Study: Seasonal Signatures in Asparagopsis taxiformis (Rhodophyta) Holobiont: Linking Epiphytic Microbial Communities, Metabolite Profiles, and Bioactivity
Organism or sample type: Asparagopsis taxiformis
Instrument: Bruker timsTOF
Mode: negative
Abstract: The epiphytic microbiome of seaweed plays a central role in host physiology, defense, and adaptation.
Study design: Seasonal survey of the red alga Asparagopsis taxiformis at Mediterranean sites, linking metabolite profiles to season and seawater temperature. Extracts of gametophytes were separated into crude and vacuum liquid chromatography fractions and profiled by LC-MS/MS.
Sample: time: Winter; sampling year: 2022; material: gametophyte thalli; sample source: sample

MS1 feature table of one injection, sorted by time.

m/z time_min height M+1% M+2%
329.289 10.54 1.1e5 26 7
645.477 10.54 1.4e4 - -
668.319 10.54 1.2e4 34 -
759.525 10.54 8.6e3 51 -
682.334 10.54 8.0e3 34 -
745.511 10.54 5.4e3 46 -
489.359 10.54 4.3e3 - -
664.491 10.54 4.1e3 - -
475.344 10.54 4.1e3 - -
548.425 10.54 3.7e3 - -
479.374 10.58 1.6e4 34 -
671.492 10.58 1.0e4 56 -
465.357 10.58 6.8e3 - -
417.338 10.61 4.4e4 30 -
477.359 10.61 4.0e4 32 -
463.343 10.61 2.8e4 27 -
679.398 10.61 4.3e3 - -
713.403 10.61 4.2e3 - -
653.460 10.64 1.8e4 47 -
831.675 10.64 7.5e3 73 -
485.272 10.64 3.6e3 39 46
607.458 10.64 3.6e3 46 -
326.271 10.67 1.1e4 30 -
365.285 10.67 4.0e3 - -
789.574 10.67 3.6e3 - -
695.428 10.70 8.1e4 44 14
715.610 10.70 1.3e4 - -
511.220 10.70 1.1e4 - -
659.493 10.70 8.3e3 42 -
713.576 10.70 7.9e3 47 -
729.433 10.70 5.4e3 - -
723.455 10.70 4.0e3 - -
579.358 10.73 2.5e4 45 -
711.423 10.73 7.2e3 50 -
739.592 10.73 6.3e3 56 -
759.559 10.73 4.9e3 - -
172.911 10.77 1.5e4 - -
785.542 10.77 1.2e4 49 15
771.527 10.77 7.8e3 46 -
655.306 10.77 5.7e3 - -
497.328 10.77 5.2e3 - -
761.499 10.77 4.6e3 - -
621.478 10.77 4.4e3 42 -
403.325 10.77 3.8e3 - -
713.438 10.80 3.8e4 44 14
450.296 10.80 2.3e4 - -
534.178 10.80 8.7e3 - -
196.843 10.80 4.3e3 - -
221.067 10.80 4.2e3 - -
746.347 10.80 4.0e3 - -
336.327 10.83 8.8e4 23 -
677.550 10.83 8.7e4 50 52
305.198 10.83 6.4e4 - -
641.573 10.83 4.9e4 56 21
396.349 10.83 2.0e4 29 -
623.453 10.83 1.2e4 45 -
578.269 10.83 6.3e3 32 -
718.607 10.83 5.0e3 63 42
527.447 10.83 4.6e3 40 -
821.646 10.83 4.3e3 76 68
172.958 10.83 4.0e3 - -
569.329 10.83 3.6e3 43 55
718.315 10.86 1.1e6 32 6
704.300 10.86 5.2e5 33 5
312.291 10.86 2.7e5 22 3
694.271 10.86 1.1e5 29 35
423.028 10.86 5.4e4 12 -
598.275 10.86 1.5e4 32 -
693.412 10.86 1.1e4 - -
409.012 10.86 1.1e4 - -
658.290 10.86 7.5e3 34 -
727.418 10.86 5.8e3 45 -
597.369 10.86 4.8e3 44 30
638.288 10.86 4.6e3 31 -
977.462 10.86 3.9e3 48 47
682.634 10.86 3.6e3 47 -
473.385 10.89 3.3e5 36 11
533.407 10.89 2.3e5 40 13
509.362 10.89 1.1e5 39 43
533.352 10.89 5.6e4 42 18
239.078 10.89 3.9e4 18 -
593.374 10.89 2.7e4 47 21
1175.776 10.89 2.1e4 75 34
587.340 10.89 2.1e4 44 49
681.412 10.89 2.0e4 42 17
654.303 10.89 1.7e4 - -
791.545 10.89 1.2e4 51 42
611.330 10.89 7.8e3 50 31
729.626 10.89 7.6e3 57 -
669.412 10.89 6.5e3 44 -
705.588 10.89 6.3e3 46 -
1173.760 10.89 5.7e3 94 -
773.576 10.89 5.0e3 - -
678.451 10.89 5.0e3 57 -
221.067 10.89 4.2e3 - -
501.417 10.89 4.0e3 - -
561.438 10.89 3.7e3 58 -
701.594 10.92 2.1e5 51 22
462.359 10.92 1.4e5 29 -
618.485 10.92 4.9e4 44 14
785.670 10.92 2.8e4 68 29
551.363 10.92 1.9e4 42 24
365.165 10.92 1.7e4 28 -
484.306 10.92 1.1e4 - -
547.422 10.92 8.8e3 - -
655.458 10.92 8.2e3 51 -
523.126 10.92 5.1e3 - -
581.359 10.92 5.0e3 - -
737.471 10.92 4.4e3 54 41
755.567 10.92 3.8e3 49 -
835.558 10.95 5.7e4 52 18
815.589 10.95 4.4e4 49 15
821.542 10.95 3.7e4 49 16
801.573 10.95 2.8e4 52 15
811.513 10.95 1.6e4 47 45
306.200 10.95 1.5e4 - -
725.439 10.95 8.7e3 51 -
549.384 10.95 5.6e3 - -
775.537 10.95 4.3e3 - -
893.472 10.95 4.2e3 68 -
677.450 10.98 8.1e3 - -
307.196 10.98 5.7e3 - -
241.075 10.98 4.9e3 - -
915.599 11.02 2.0e5 63 21
617.483 11.02 9.8e4 - -
449.295 11.02 5.7e4 - -
961.605 11.02 4.0e4 60 -
951.576 11.02 2.9e4 59 48
493.390 11.02 2.3e4 38 -
662.328 11.02 1.2e4 32 -
380.715 11.02 1.2e4 - -
648.312 11.02 1.0e4 35 -
668.319 11.02 8.6e3 - -
913.583 11.02 8.3e3 - -
1033.535 11.02 4.8e3 - -
182.989 11.02 4.1e3 - -
311.296 11.04 2.9e4 - -
161.101 11.04 8.3e3 - -
691.397 11.04 7.6e3 - -
509.262 11.04 5.2e3 - -
101.934 11.04 3.7e3 - -
709.407 11.08 1.3e4 52 -
716.609 11.08 8.2e3 48 -
158.939 11.08 7.6e3 - -
100.926 11.08 7.5e3 - -
689.505 11.08 4.9e3 - -
873.504 11.08 4.2e3 86 -
673.508 11.08 3.6e3 - -
116.929 11.10 9.4e5 - -
687.579 11.10 2.1e5 53 21
117.929 11.10 1.1e5 - -
114.934 11.10 4.7e4 - -
100.934 11.10 3.0e4 - -
337.312 11.10 2.7e4 26 -
761.576 11.10 1.6e4 48 23
711.422 11.10 1.4e4 49 -
461.364 11.10 1.4e4 - -
727.592 11.10 7.3e3 48 -
172.843 11.10 4.5e3 - -
163.077 11.10 4.3e3 - -
680.620 11.13 8.1e3 48 -
753.607 11.13 5.6e3 51 -
115.921 11.13 5.6e3 - -
726.626 11.13 5.2e3 50 -
623.453 11.16 2.1e4 43 12
434.309 11.16 1.0e4 - -
353.343 11.16 6.2e3 32 -
919.444 11.16 5.0e3 45 -
785.339 11.16 4.0e3 - -
564.344 11.16 3.8e3 - -
740.641 11.16 3.7e3 53 -
529.463 11.19 3.1e4 37 9
130.944 11.19 1.3e4 - -
364.322 11.19 1.3e4 - -
459.348 11.19 5.9e3 - -
112.986 11.24 2.6e4 - -
158.991 11.24 4.8e3 - -
473.296 11.24 3.8e3 - -
481.332 11.26 3.5e4 34 -
460.344 11.29 9.9e4 31 -
483.348 11.29 5.6e4 36 7
282.281 11.29 3.4e4 21 -
185.061 11.29 2.0e4 14 -
672.274 11.29 6.4e3 34 -
519.326 11.29 5.8e3 - -
686.309 11.31 2.0e5 30 5
700.324 11.31 1.0e5 30 6
676.279 11.31 1.1e4 33 35
516.288 11.31 8.9e3 31 -
711.560 11.31 5.9e3 43 -
640.303 11.31 5.9e3 31 -
476.276 11.31 4.0e3 - -
430.161 11.42 4.8e4 20 -
483.325 11.42 1.0e4 37 29
445.369 11.42 4.8e3 - -
505.390 11.42 4.5e3 - -
497.340 11.44 1.9e4 33 39
491.374 11.44 3.8e3 - -
604.495 11.46 1.1e4 43 -
640.471 11.46 6.9e3 - -
